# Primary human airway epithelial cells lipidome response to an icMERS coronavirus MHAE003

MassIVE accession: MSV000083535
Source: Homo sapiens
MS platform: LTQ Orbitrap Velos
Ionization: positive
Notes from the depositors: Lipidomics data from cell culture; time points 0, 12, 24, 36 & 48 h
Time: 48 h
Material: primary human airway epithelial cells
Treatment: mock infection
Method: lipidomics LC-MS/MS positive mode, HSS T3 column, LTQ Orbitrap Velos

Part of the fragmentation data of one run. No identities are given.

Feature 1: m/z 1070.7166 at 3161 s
mz,intensity
1053.1179,7
913.0354,4
909.0151,29
908.2830,7
907.2557,3
757.7560,5
746.8179,22
745.6829,2
585.6440,4
584.7716,100
566.8329,12
498.6045,4

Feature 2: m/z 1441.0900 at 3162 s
mz,intensity
1381.4626,11
748.8337,10
747.8566,13
735.8126,13
734.8059,68
733.8207,100
732.8016,47
722.8871,10
721.7917,15
720.8060,8
709.8083,10
708.7843,60
707.8000,85
706.7868,50

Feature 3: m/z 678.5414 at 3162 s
mz,intensity
661.6850,3
660.8666,5
622.5530,12
621.5993,3
184.0837,100

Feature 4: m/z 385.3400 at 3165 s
mz,intensity
338.4070,23
329.2592,32
315.3925,28
273.3439,26
259.2902,45
241.2267,74
227.2798,24
203.2449,19
201.2188,25
177.2216,35
159.1827,24
123.1338,17
109.1116,87
97.0944,100

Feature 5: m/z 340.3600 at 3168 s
mz,intensity
331.1292,17
325.3017,34
298.3677,75
281.3336,27
280.2584,100
269.2504,24
260.2575,20
258.2864,19
248.2191,37
235.1772,36
192.2020,18
137.1657,27
95.1320,17
87.8990,30

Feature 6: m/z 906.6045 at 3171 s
mz,intensity
889.8218,55
874.8314,69
871.8585,66
842.8776,44
765.4908,26
741.2385,79
689.7627,26
650.6034,40
629.7757,28
589.6892,61
430.2967,35
429.2193,44
415.4823,40
309.2913,100

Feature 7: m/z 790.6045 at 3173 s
mz,intensity
732.8236,100
605.7842,66
604.7537,11
603.7472,8
184.2177,10

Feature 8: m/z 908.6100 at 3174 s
mz,intensity
891.9684,10
891.1274,17
890.2544,10
867.4279,9
864.0441,9
851.1770,8
849.0593,8
813.8352,11
746.8801,9
732.8885,14
648.8771,12
603.7502,22
584.7955,100
566.7923,15

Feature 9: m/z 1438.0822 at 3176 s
mz,intensity
1379.4312,5
916.9376,4
915.8311,13
889.8690,3
746.7711,12
733.7316,7
732.7429,100
720.7807,11
707.5922,2
706.7336,86
705.8000,9

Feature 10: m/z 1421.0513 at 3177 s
mz,intensity
1363.3667,5
917.1450,2
915.9331,10
873.8972,3
746.8420,13
733.7491,2
732.7877,61
704.8982,10
691.5608,2
690.7880,100
689.7438,2

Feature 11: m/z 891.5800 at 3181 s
mz,intensity
874.9673,12
873.9169,51
859.9501,12
856.0104,10
831.8953,7
760.7898,80
759.8231,20
758.7911,13
756.7394,7
733.7190,7
631.7905,100
630.7507,20
629.8094,15
552.7075,7

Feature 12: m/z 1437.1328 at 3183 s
mz,intensity
916.8247,5
915.8311,92
888.8369,2
746.7827,9
733.7745,4
732.7579,100
719.8359,3
706.5759,2
705.7942,58
704.8602,5
